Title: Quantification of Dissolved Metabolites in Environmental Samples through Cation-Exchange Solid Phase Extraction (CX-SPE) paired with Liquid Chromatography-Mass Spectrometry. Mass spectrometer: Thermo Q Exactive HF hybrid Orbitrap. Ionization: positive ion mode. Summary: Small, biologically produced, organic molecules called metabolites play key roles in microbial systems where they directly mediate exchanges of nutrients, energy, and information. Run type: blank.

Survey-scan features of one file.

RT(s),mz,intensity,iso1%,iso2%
1162,215.027,1.5e4,-,-
1163,544.807,1.4e4,-,-
1164,103.095,1.5e4,-,-
1164,572.829,1.4e4,-,-
1164,108.081,1.4e4,-,-
1165,101.079,1.3e4,-,-
1166,121.029,1.3e4,-,-
1167,136.076,1.3e4,-,-
1168,380.874,1.7e4,-,-
1168,184.075,1.3e4,-,-
1169,88.022,1.5e4,-,-
1170,237.993,1.6e4,-,-
1170,148.112,1.4e4,-,-
1170,203.956,1.3e4,-,-
1170,300.924,1.3e4,-,-
1170,167.093,1.3e4,-,-
1170,209.154,1.3e4,-,-
1171,113.046,1.4e4,-,-
1171,121.973,1.4e4,-,-
1171,108.045,1.4e4,-,-
1171,464.843,1.4e4,-,-
1171,286.859,1.3e4,-,-
1172,376.849,1.4e4,-,-
1172,224.100,1.2e4,-,-
1173,202.934,1.6e4,-,-
1173,102.034,1.4e4,-,-
1173,370.982,1.3e4,-,-
1173,127.050,1.3e4,-,-
1173,449.905,1.2e4,-,-
1174,452.322,1.3e4,-,-
1174,141.102,1.3e4,-,-
1176,522.824,1.3e4,-,-
1178,142.004,1.5e4,-,-
1178,245.079,1.5e4,-,-
1178,365.207,1.4e4,-,-
1183,313.072,1.5e4,-,-
1183,304.900,1.3e4,-,-
1184,160.016,1.4e4,-,-
1184,380.874,1.4e4,-,-
1184,400.857,1.3e4,-,-
1184,149.060,1.3e4,-,-
1185,422.866,3.6e4,-,-
1185,572.829,1.3e4,-,-
1186,162.054,1.7e4,-,-
1186,176.139,1.6e4,-,-
1186,239.149,1.3e4,-,-
1186,424.863,1.3e4,-,-
1187,164.128,1.5e4,-,-
1192,453.880,1.4e4,-,-
1192,128.071,1.3e4,-,-
1196,94.546,1.6e4,-,-
1197,296.926,6.5e4,-,-
1197,142.098,1.5e4,-,-
1197,231.134,1.3e4,-,-
1197,168.113,1.2e4,-,-
1198,175.119,2.6e4,-,-
1201,311.945,2.4e4,-,-
1201,344.892,1.4e4,-,-
1201,304.175,1.3e4,-,-
1202,121.966,2.1e4,-,-
1202,145.019,1.9e4,-,-
1202,362.023,1.3e4,-,-
1203,273.960,3.4e4,-,-
1203,296.918,2.3e4,-,-
1204,257.968,3.4e4,-,-
1204,226.122,1.3e4,-,-
1204,206.046,1.2e4,-,-
1206,224.100,1.3e4,-,-
1207,297.960,6.7e4,-,-
1207,114.103,2.5e4,-,-
1207,180.964,2.2e4,-,-
1207,97.051,1.7e4,-,-
1207,200.968,1.5e4,-,-
1208,120.056,3.2e4,-,-
1208,315.971,1.9e4,-,-
1208,70.041,1.5e4,-,-
1208,152.047,1.4e4,-,-
1208,452.322,1.3e4,-,-
1208,275.978,1.3e4,-,-
1209,208.934,2.2e4,-,-
1209,440.875,1.6e4,-,-
1209,273.146,1.4e4,-,-
1209,108.045,1.4e4,-,-
1209,144.113,1.2e4,-,-
1210,207.018,3.1e4,-,-
1210,142.098,1.4e4,-,-
1210,209.013,1.4e4,-,-
1210,522.825,1.3e4,-,-
1211,163.029,1.5e4,-,-
1211,101.079,1.3e4,-,-
1212,139.988,4.7e4,-,-
1212,178.986,3.5e4,-,-
1212,141.983,1.9e4,-,-
1213,166.046,2.8e4,-,-
1213,164.971,1.9e4,-,-
1217,174.001,5.5e4,-,-
1218,115.964,2.4e4,-,-
1218,214.984,1.7e4,-,-
1218,165.991,1.3e4,-,-
1219,290.884,1.5e4,-,-
